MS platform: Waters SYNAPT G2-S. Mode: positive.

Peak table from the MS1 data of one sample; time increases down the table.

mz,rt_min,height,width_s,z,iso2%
395.056,1.01,1.2e2,1,-,-
346.041,1.01,1.7e2,3,-,-
256.960,1.01,2.7e2,7,-,-
173.035,1.01,2.4e2,10,-,-
293.108,1.01,2.0e2,3,-,-
860.027,1.01,1.6e2,3,-,-
420.028,1.01,1.5e2,2,-,-
111.090,1.02,2.8e2,9,-,-
365.096,1.02,2.7e2,1,-,-
355.065,1.02,2.2e2,8,-,-
392.550,1.02,2.0e2,5,-,-
152.054,1.02,1.8e2,4,-,-
444.023,1.02,1.3e2,2,-,-
508.985,1.02,1.3e2,2,-,-
411.538,1.02,1.2e2,4,-,-
709.093,1.02,1.2e2,7,-,-
362.039,1.02,6.6e1,2,-,-
450.011,1.03,3.1e2,4,-,-
177.944,1.03,1.7e2,1,-,-
102.966,1.03,1.3e2,4,-,-
798.065,1.03,3.0e2,5,-,-
838.050,1.03,2.7e2,1,-,-
782.084,1.03,2.2e2,6,-,-
207.038,1.03,1.6e2,3,-,-
822.079,1.04,3.0e2,1,-,-
592.042,1.04,1.8e2,1,-,-
275.100,1.05,2.3e2,4,-,-
240.983,1.05,1.7e2,5,-,-
832.067,1.05,1.5e2,4,-,-
100.038,1.05,1.1e2,2,-,-
592.050,1.05,2.9e2,6,-,-
150.109,1.08,2.3e2,9,-,-
124.023,1.09,3.7e2,9,-,-
801.098,1.09,2.8e2,10,-,-
309.106,1.09,2.1e2,5,-,-
450.006,1.10,2.6e2,2,-,-
794.078,1.10,2.4e2,3,-,-
373.075,1.10,2.1e2,8,-,-
822.074,1.10,2.1e2,5,-,-
210.109,1.10,1.7e2,6,-,-
139.048,1.10,7.8e1,7,-,-
243.132,1.11,3.2e2,6,-,-
764.067,1.11,2.2e2,6,-,-
838.066,1.11,2.0e2,4,-,-
768.110,1.11,1.4e2,8,-,-
125.023,1.11,7.5e1,5,-,-
149.020,1.12,2.7e2,3,-,-
508.998,1.12,2.6e2,4,1,-
419.528,1.12,2.5e2,4,-,-
860.038,1.12,1.0e2,7,-,-
384.555,1.13,2.7e2,5,-,-
786.087,1.13,2.6e2,3,-,-
816.060,1.13,1.7e2,6,-,-
410.020,1.13,2.4e2,4,-,-
397.543,1.13,1.0e2,2,-,-
775.586,1.14,1.4e2,2,-,-
797.083,1.14,1.1e2,3,-,-
798.056,1.15,2.0e2,5,-,-
430.528,1.15,1.6e2,5,-,-
508.990,1.15,1.5e2,5,-,-
529.975,1.16,2.2e2,10,-,-
171.147,1.16,2.2e2,8,-,-
471.994,1.16,1.9e2,2,-,-
450.009,1.16,3.1e2,4,-,-
164.928,1.16,2.9e2,6,-,-
592.044,1.16,2.2e2,3,-,-
768.103,1.16,1.6e2,4,-,-
157.042,1.16,1.6e2,3,-,-
197.125,1.16,1.3e2,3,-,-
548.080,1.16,1.8e2,4,-,-
798.070,1.16,1.6e2,3,-,-
187.123,1.16,1.6e2,8,-,-
552.800,1.17,2.2e2,3,-,-
186.909,1.17,1.5e2,5,-,-
446.834,1.18,2.6e2,4,-,-
250.945,1.18,2.4e2,3,-,-
356.906,1.18,1.4e2,5,-,-
144.982,1.18,1.4e2,4,-,-
344.977,1.19,3.7e2,6,-,-
62.980,1.19,2.4e2,4,-,-
340.873,1.20,3.0e2,3,-,-
446.840,1.20,2.9e2,4,-,-
486.829,1.20,2.8e2,5,-,-
658.759,1.20,2.1e2,4,-,-
422.530,1.20,1.8e2,5,-,-
392.550,1.20,1.7e2,4,-,-
292.953,1.21,3.5e2,4,-,-
194.112,1.21,3.3e2,4,-,-
463.830,1.21,1.9e2,3,-,-
634.802,1.21,9.0e1,3,-,-
326.929,1.21,2.6e2,4,-,-
247.000,1.21,6.4e1,4,-,-
786.593,1.23,1.9e2,2,-,-
355.067,1.23,1.8e2,2,-,-
444.513,1.23,1.4e2,1,-,-
302.969,1.24,1.7e2,5,-,-
380.867,1.24,1.6e2,5,-,-
801.100,1.24,2.0e2,5,-,-
340.876,1.24,1.5e2,2,-,-
592.051,1.24,2.1e2,5,-,-
